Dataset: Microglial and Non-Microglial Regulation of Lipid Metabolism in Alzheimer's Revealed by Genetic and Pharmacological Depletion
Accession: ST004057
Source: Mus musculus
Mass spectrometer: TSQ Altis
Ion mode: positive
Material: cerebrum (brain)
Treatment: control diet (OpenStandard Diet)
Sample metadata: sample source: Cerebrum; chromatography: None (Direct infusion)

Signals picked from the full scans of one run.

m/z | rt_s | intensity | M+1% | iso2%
197.0 | 2 | 7.1e5 | - | -
199.0 | 2 | 7.0e5 | 10 | -
209.0 | 2 | 3.5e5 | - | -
198.0 | 2 | 2.9e5 | - | -
295.1 | 2 | 1.8e5 | - | -
508.2 | 2 | 1.2e5 | - | -
514.3 | 2 | 4.9e4 | - | -
450.2 | 3 | 2.9e5 | - | -
451.2 | 3 | 2.2e5 | - | -
452.2 | 3 | 2.0e5 | - | -
453.2 | 3 | 1.9e5 | 34 | -
359.1 | 3 | 1.6e5 | - | -
395.1 | 3 | 1.1e5 | - | -
517.2 | 3 | 1.1e5 | - | -
516.3 | 3 | 9.5e4 | - | -
561.3 | 3 | 7.7e4 | - | -
360.1 | 3 | 7.7e4 | - | -
588.3 | 3 | 4.2e4 | - | -
588.8 | 3 | 2.4e4 | - | -
261.0 | 4 | 2.1e6 | - | -
435.1 | 4 | 8.0e4 | - | -
427.3 | 4 | 5.3e4 | - | -
428.2 | 4 | 4.4e4 | - | -
330.1 | 4 | 3.7e4 | - | -
300.0 | 4 | 3.5e4 | - | -
204.0 | 4 | 2.3e4 | - | -
363.2 | 5 | 5.1e5 | - | -
169.0 | 5 | 4.1e5 | 11 | -
413.3 | 5 | 1.5e5 | - | -
196.1 | 5 | 1.0e5 | - | -
541.2 | 5 | 9.5e4 | 44 | -
407.1 | 5 | 7.4e4 | - | -
228.0 | 5 | 7.4e4 | - | -
523.3 | 5 | 5.8e4 | - | -
531.0 | 5 | 5.8e4 | - | -
496.3 | 5 | 5.7e4 | - | -
436.2 | 5 | 5.6e4 | - | -
529.2 | 5 | 5.4e4 | - | -
459.2 | 5 | 5.0e4 | - | -
487.0 | 5 | 3.9e4 | - | -
268.0 | 5 | 3.7e4 | - | -
521.4 | 5 | 2.9e4 | - | -
321.1 | 5 | 5.1e5 | 17 | -
576.1 | 5 | 2.4e5 | - | -
575.4 | 5 | 2.4e5 | - | -
323.1 | 5 | 2.0e5 | - | -
570.3 | 5 | 1.8e5 | - | -
577.2 | 5 | 1.6e5 | - | -
578.2 | 5 | 1.6e5 | - | -
571.1 | 5 | 1.5e5 | - | -
572.4 | 5 | 1.5e5 | - | -
423.1 | 5 | 1.4e5 | 32 | -
400.3 | 5 | 1.3e5 | - | -
574.2 | 5 | 1.2e5 | - | -
253.1 | 5 | 1.2e5 | - | -
419.1 | 5 | 1.1e5 | - | -
580.3 | 5 | 1.1e5 | - | -
579.1 | 5 | 1.1e5 | - | -
246.1 | 5 | 9.0e4 | - | -
478.2 | 5 | 8.6e4 | - | -
565.3 | 5 | 7.2e4 | - | -
231.0 | 5 | 6.6e4 | - | -
318.1 | 5 | 6.1e4 | - | -
290.1 | 5 | 5.9e4 | - | -
582.0 | 5 | 5.9e4 | - | -
420.0 | 5 | 5.5e4 | - | -
479.3 | 5 | 5.5e4 | - | -
484.1 | 5 | 5.5e4 | - | -
244.1 | 5 | 5.2e4 | - | -
524.3 | 5 | 5.2e4 | - | -
416.2 | 5 | 5.2e4 | - | -
481.2 | 5 | 5.1e4 | - | -
252.1 | 5 | 4.4e4 | - | -
362.2 | 5 | 4.4e4 | - | -
534.1 | 5 | 4.0e4 | - | -
475.2 | 5 | 4.0e4 | - | -
480.3 | 5 | 4.0e4 | - | -
569.4 | 5 | 3.8e4 | - | -
476.3 | 5 | 3.6e4 | - | -
535.2 | 5 | 3.6e4 | - | -
248.0 | 5 | 2.7e4 | - | -
258.1 | 5 | 1.9e4 | - | -
486.1 | 5 | 1.9e4 | - | -
594.0 | 5 | 1.9e4 | - | -
559.4 | 5 | 1.7e4 | - | -
366.1 | 6 | 1.0e6 | 14 | 6
302.1 | 6 | 4.4e5 | 29 | 11
325.1 | 6 | 3.1e5 | 13 | -
347.1 | 6 | 2.2e5 | - | -
259.1 | 6 | 1.3e5 | 16 | -
315.1 | 6 | 1.1e5 | - | -
585.4 | 6 | 1.0e5 | 59 | -
189.0 | 6 | 9.8e4 | - | -
184.0 | 6 | 6.5e4 | - | -
462.3 | 6 | 6.4e4 | - | -
461.2 | 6 | 6.2e4 | - | -
354.2 | 6 | 5.6e4 | - | -
525.2 | 6 | 5.4e4 | - | -
396.0 | 6 | 5.0e4 | - | -
264.1 | 6 | 4.1e4 | - | -
596.3 | 6 | 4.1e4 | - | -
468.1 | 6 | 3.8e4 | - | -
412.1 | 6 | 3.6e4 | - | -
526.2 | 6 | 3.3e4 | - | -
390.2 | 6 | 3.1e4 | - | -
451.3 | 6 | 2.9e4 | - | -
425.5 | 6 | 2.7e4 | - | -
278.1 | 6 | 2.4e4 | - | -
490.5 | 6 | 2.4e4 | - | -
456.5 | 6 | 1.5e4 | - | -
290.3 | 6 | 1.4e4 | - | -
241.0 | 7 | 2.8e5 | - | -
206.0 | 7 | 2.6e5 | - | -
343.1 | 7 | 1.9e5 | 15 | -
180.0 | 7 | 1.1e5 | - | -
530.3 | 7 | 9.2e4 | 54 | -
266.1 | 7 | 7.0e4 | - | -
566.2 | 7 | 6.7e4 | 56 | 28
538.2 | 7 | 6.4e4 | - | -
442.2 | 7 | 6.4e4 | - | -
515.2 | 7 | 5.9e4 | - | -
418.2 | 7 | 5.7e4 | - | -
398.2 | 7 | 4.0e4 | - | -
516.0 | 7 | 3.8e4 | - | -
467.1 | 7 | 3.7e4 | - | -
417.5 | 7 | 2.9e4 | - | -
202.1 | 7 | 2.8e4 | - | -
411.7 | 7 | 2.6e4 | - | -
428.6 | 7 | 2.0e4 | - | -
288.1 | 7 | 1.8e4 | - | -
195.0 | 8 | 6.2e5 | - | -
311.1 | 8 | 4.9e5 | 11 | -
293.1 | 8 | 2.3e5 | - | -
307.2 | 8 | 2.2e5 | 16 | -
443.1 | 8 | 1.4e5 | - | -
441.3 | 8 | 1.3e5 | - | -
439.2 | 8 | 1.1e5 | - | -
532.2 | 8 | 9.7e4 | - | -
590.1 | 8 | 9.5e4 | - | -
218.1 | 8 | 5.2e4 | - | -
572.0 | 8 | 1.9e4 | - | -
233.0 | 9 | 2.3e6 | 15 | -
231.1 | 9 | 2.9e5 | - | -
232.1 | 9 | 2.5e5 | - | -
193.0 | 9 | 2.0e5 | - | -
375.1 | 9 | 1.2e5 | - | -
507.3 | 9 | 1.1e5 | - | -
546.1 | 9 | 5.6e4 | - | -
392.4 | 9 | 5.2e4 | - | -
568.3 | 9 | 4.5e4 | - | -
492.6 | 9 | 3.5e4 | - | -
542.5 | 9 | 1.4e4 | - | -
393.2 | 10 | 3.0e5 | - | -
548.3 | 10 | 1.8e5 | - | -
277.1 | 10 | 1.7e5 | - | -
313.1 | 10 | 1.6e5 | 25 | -
280.1 | 10 | 1.3e5 | - | -
595.3 | 10 | 1.1e5 | - | -
593.4 | 10 | 9.3e4 | - | -
431.2 | 10 | 9.2e4 | - | -
364.6 | 10 | 8.6e4 | - | -
561.2 | 10 | 8.5e4 | - | -
594.2 | 10 | 6.8e4 | - | -
508.4 | 10 | 6.8e4 | - | -
471.2 | 10 | 6.7e4 | - | -
466.2 | 10 | 5.8e4 | - | -
463.2 | 10 | 5.5e4 | - | -
472.7 | 10 | 3.1e4 | - | -
598.4 | 10 | 3.1e4 | - | -
351.1 | 11 | 2.5e5 | 21 | -
473.2 | 11 | 1.1e5 | 26 | -
582.2 | 11 | 8.8e4 | - | -
581.4 | 11 | 8.4e4 | - | -
391.2 | 11 | 7.1e4 | - | -
434.1 | 11 | 6.8e4 | - | -
318.2 | 11 | 4.1e4 | - | -
472.0 | 11 | 4.0e4 | - | -
550.0 | 11 | 3.3e4 | - | -
543.1 | 11 | 3.2e4 | - | -
435.0 | 11 | 3.2e4 | - | -
586.6 | 11 | 2.0e4 | - | -
174.1 | 12 | 4.7e5 | - | -
341.1 | 12 | 2.7e5 | 14 | -
187.0 | 12 | 2.6e5 | - | -
385.1 | 12 | 2.4e5 | - | -
338.1 | 12 | 2.4e5 | - | -
275.1 | 12 | 2.1e5 | 29 | -
286.1 | 12 | 2.0e5 | - | -
453.2 | 12 | 1.6e5 | 27 | 29
331.1 | 12 | 1.6e5 | 26 | -
515.2 | 12 | 1.5e5 | 27 | -
287.1 | 12 | 1.2e5 | - | -
442.2 | 12 | 8.1e4 | - | -
591.3 | 12 | 7.4e4 | - | -
464.2 | 12 | 6.8e4 | - | -
288.1 | 12 | 6.4e4 | - | -
340.2 | 12 | 6.0e4 | - | -
534.3 | 12 | 4.8e4 | - | -
599.4 | 12 | 3.6e4 | - | -
560.3 | 12 | 3.5e4 | - | -
396.8 | 12 | 3.2e4 | - | -
585.7 | 12 | 2.7e4 | - | -
176.0 | 12 | 2.3e4 | - | -
387.6 | 12 | 2.2e4 | - | -
529.4 | 12 | 1.5e4 | - | -
468.9 | 12 | 1.2e4 | - | -
476.1 | 12 | 1.2e4 | - | -
327.1 | 13 | 7.9e5 | 18 | -
227.0 | 13 | 6.3e5 | - | -
311.1 | 13 | 4.5e5 | - | -
265.0 | 13 | 2.1e5 | - | -
345.1 | 13 | 1.7e5 | 22 | -
510.3 | 13 | 1.5e5 | 47 | -
380.2 | 13 | 1.4e5 | - | -
353.1 | 13 | 1.4e5 | - | -
419.2 | 13 | 1.3e5 | 26 | -
226.1 | 13 | 1.3e5 | - | -
491.2 | 13 | 1.1e5 | - | -
441.2 | 13 | 1.0e5 | - | -
320.2 | 13 | 8.9e4 | - | -
446.1 | 13 | 8.2e4 | - | -
429.1 | 13 | 8.0e4 | - | -
395.1 | 13 | 7.6e4 | - | -
490.3 | 13 | 6.7e4 | - | -
440.3 | 13 | 6.3e4 | - | -
577.2 | 13 | 6.2e4 | - | -
459.2 | 13 | 6.1e4 | 43 | -
508.0 | 13 | 6.1e4 | - | -
344.1 | 13 | 5.5e4 | - | -
447.4 | 13 | 5.1e4 | - | -
382.8 | 13 | 3.9e4 | - | -
530.4 | 13 | 3.4e4 | - | -
556.1 | 13 | 3.1e4 | - | -
238.0 | 13 | 3.1e4 | - | -
578.6 | 13 | 2.9e4 | 48 | -
368.2 | 13 | 2.7e4 | - | -
509.3 | 13 | 2.1e4 | - | -
467.5 | 13 | 1.8e4 | - | -
559.5 | 13 | 1.7e4 | - | -
329.1 | 14 | 2.5e5 | - | -
452.0 | 14 | 8.9e4 | - | -
565.3 | 14 | 8.5e4 | 39 | -
431.3 | 14 | 6.0e4 | - | -
308.0 | 14 | 5.7e4 | - | -
388.1 | 14 | 5.6e4 | - | -
506.3 | 14 | 4.8e4 | - | -
324.2 | 14 | 3.7e4 | - | -
470.2 | 14 | 1.4e4 | - | -
309.1 | 14 | 7.4e5 | 14 | -
269.0 | 14 | 4.9e5 | 15 | -
181.0 | 14 | 4.3e5 | - | -
421.2 | 14 | 1.9e5 | 42 | -
268.0 | 14 | 1.8e5 | - | -
180.0 | 14 | 1.6e5 | - | -
424.4 | 14 | 1.3e5 | - | -
551.4 | 14 | 1.2e5 | - | -
547.4 | 14 | 1.2e5 | - | -
545.2 | 14 | 9.7e4 | - | -
544.4 | 14 | 9.4e4 | - | -
423.1 | 14 | 9.2e4 | 17 | -
505.3 | 14 | 8.1e4 | - | -
546.4 | 14 | 7.1e4 | - | -
488.1 | 14 | 6.0e4 | - | -
493.3 | 14 | 4.6e4 | - | -
550.4 | 14 | 4.5e4 | - | -
316.1 | 14 | 3.7e4 | - | -
489.2 | 14 | 3.6e4 | - | -
469.7 | 14 | 2.4e4 | - | -
495.0 | 14 | 2.3e4 | - | -
475.4 | 14 | 1.1e4 | - | -
217.0 | 15 | 3.4e6 | 12 | 14
223.0 | 15 | 1.4e6 | 9 | 26
289.1 | 15 | 9.1e5 | 8 | -
363.3 | 15 | 7.0e5 | 12 | -
157.0 | 15 | 5.6e5 | - | -
211.0 | 15 | 5.3e5 | 14 | -
213.1 | 15 | 5.1e5 | - | -
221.0 | 15 | 4.7e5 | - | -
215.1 | 15 | 4.3e5 | - | -
302.1 | 15 | 3.0e5 | - | -
267.1 | 15 | 2.3e5 | - | -
210.1 | 15 | 2.1e5 | - | -
216.1 | 15 | 2.1e5 | - | -
222.0 | 15 | 1.8e5 | - | -
220.1 | 15 | 1.7e5 | - | -
333.1 | 15 | 1.3e5 | 29 | -
400.7 | 15 | 1.1e5 | - | -
408.0 | 15 | 1.1e5 | - | -
407.3 | 15 | 1.1e5 | - | -
457.4 | 15 | 1.0e5 | 37 | -
240.0 | 15 | 9.0e4 | - | -
373.1 | 15 | 6.8e4 | - | -
574.1 | 15 | 5.4e4 | - | -
428.3 | 15 | 4.1e4 | - | -
374.0 | 15 | 4.0e4 | - | -
356.2 | 15 | 3.8e4 | - | -
533.3 | 15 | 3.5e4 | - | -
357.4 | 15 | 3.5e4 | - | -
414.3 | 15 | 3.1e4 | - | -
554.9 | 15 | 2.9e4 | - | -
292.1 | 15 | 2.7e4 | - | -
299.1 | 16 | 2.5e5 | - | -
386.3 | 16 | 1.3e5 | - | -
386.9 | 16 | 8.5e4 | - | -
487.3 | 16 | 8.2e4 | - | -
178.0 | 16 | 7.3e4 | - | -
296.2 | 16 | 6.1e4 | - | -
156.0 | 16 | 4.8e4 | - | -
456.2 | 16 | 4.0e4 | - | -
412.8 | 16 | 3.7e4 | - | -
190.0 | 16 | 3.3e4 | - | -
500.2 | 16 | 2.4e4 | - | -
583.9 | 16 | 1.9e4 | - | -
573.4 | 16 | 8.4e3 | - | -
277.1 | 17 | 3.4e5 | 9 | -
237.0 | 17 | 2.6e5 | - | -
473.2 | 17 | 1.1e5 | 33 | -
236.0 | 17 | 8.4e4 | - | -
595.3 | 17 | 8.4e4 | - | -
276.0 | 17 | 7.9e4 | - | -
518.2 | 17 | 7.6e4 | - | -
196.0 | 17 | 7.6e4 | - | -
477.2 | 17 | 5.8e4 | - | -
517.2 | 17 | 5.4e4 | - | -
478.2 | 17 | 4.6e4 | - | -
523.3 | 17 | 4.6e4 | - | -
362.1 | 17 | 4.4e4 | - | -
590.3 | 17 | 4.3e4 | - | -
434.6 | 17 | 4.1e4 | - | -
513.1 | 17 | 3.6e4 | - | -
415.0 | 17 | 3.5e4 | - | -
556.7 | 17 | 3.5e4 | - | -
288.2 | 17 | 2.7e4 | - | -
587.3 | 17 | 2.5e4 | - | -
242.0 | 17 | 2.2e4 | - | -
586.8 | 17 | 2.1e4 | - | -
571.8 | 17 | 1.5e4 | - | -
596.9 | 17 | 1.5e4 | - | -
476.2 | 17 | 1.3e4 | - | -
481.7 | 17 | 7.8e3 | - | -
271.0 | 18 | 3.9e5 | 20 | -
359.1 | 18 | 2.0e5 | - | -
439.1 | 18 | 1.1e5 | 40 | -
404.2 | 18 | 8.9e4 | - | -
521.2 | 18 | 8.4e4 | 49 | -
520.2 | 18 | 7.3e4 | - | -
406.1 | 18 | 6.3e4 | - | -
453.3 | 18 | 4.9e4 | - | -
577.4 | 18 | 4.3e4 | - | -
578.3 | 18 | 4.0e4 | - | -
455.2 | 18 | 3.4e4 | - | -
569.3 | 18 | 3.3e4 | - | -
512.3 | 18 | 3.1e4 | - | -
570.0 | 18 | 3.0e4 | 57 | -
454.4 | 18 | 2.8e4 | - | -
484.8 | 18 | 2.6e4 | - | -
481.2 | 18 | 2.5e4 | - | -
529.0 | 18 | 1.4e4 | - | -
263.1 | 19 | 7.1e5 | 11 | 28
171.0 | 19 | 3.1e5 | - | -
418.2 | 19 | 3.0e5 | 43 | -
411.1 | 19 | 2.1e5 | 45 | -
381.2 | 19 | 1.7e5 | - | -
413.2 | 19 | 1.5e5 | - | -
341.0 | 19 | 7.7e4 | - | -
507.3 | 19 | 7.2e4 | 46 | -
585.3 | 19 | 6.1e4 | 57 | -
582.1 | 19 | 5.5e4 | - | -
471.3 | 19 | 3.9e4 | - | -
583.3 | 19 | 3.5e4 | - | -
378.3 | 19 | 3.3e4 | - | -
539.9 | 19 | 2.5e4 | - | -
541.6 | 19 | 2.0e4 | - | -
527.8 | 19 | 1.9e4 | - | -
305.1 | 20 | 8.9e5 | - | -
409.2 | 20 | 5.7e5 | 15 | -
179.0 | 20 | 4.7e5 | - | -
211.0 | 20 | 3.3e5 | - | -
178.0 | 20 | 2.8e5 | - | -
180.0 | 20 | 2.6e5 | - | -
255.0 | 20 | 2.0e5 | - | -
328.2 | 20 | 1.8e5 | - | -
262.1 | 20 | 1.5e5 | - | -
210.1 | 20 | 1.4e5 | - | -
524.3 | 20 | 1.4e5 | 38 | 25
504.2 | 20 | 1.2e5 | 35 | 27
401.3 | 20 | 1.2e5 | - | -
405.2 | 20 | 1.1e5 | - | -
254.0 | 20 | 1.0e5 | - | -
426.1 | 20 | 8.0e4 | - | -
503.2 | 20 | 7.3e4 | - | -
552.2 | 20 | 6.7e4 | 43 | -
495.2 | 20 | 5.4e4 | - | -
494.4 | 20 | 5.1e4 | - | -
411.5 | 20 | 4.3e4 | - | -
585.6 | 20 | 4.0e4 | - | -
427.1 | 20 | 3.8e4 | - | -
530.9 | 20 | 2.6e4 | - | -
490.9 | 20 | 2.0e4 | - | -
529.8 | 20 | 9.8e3 | - | -
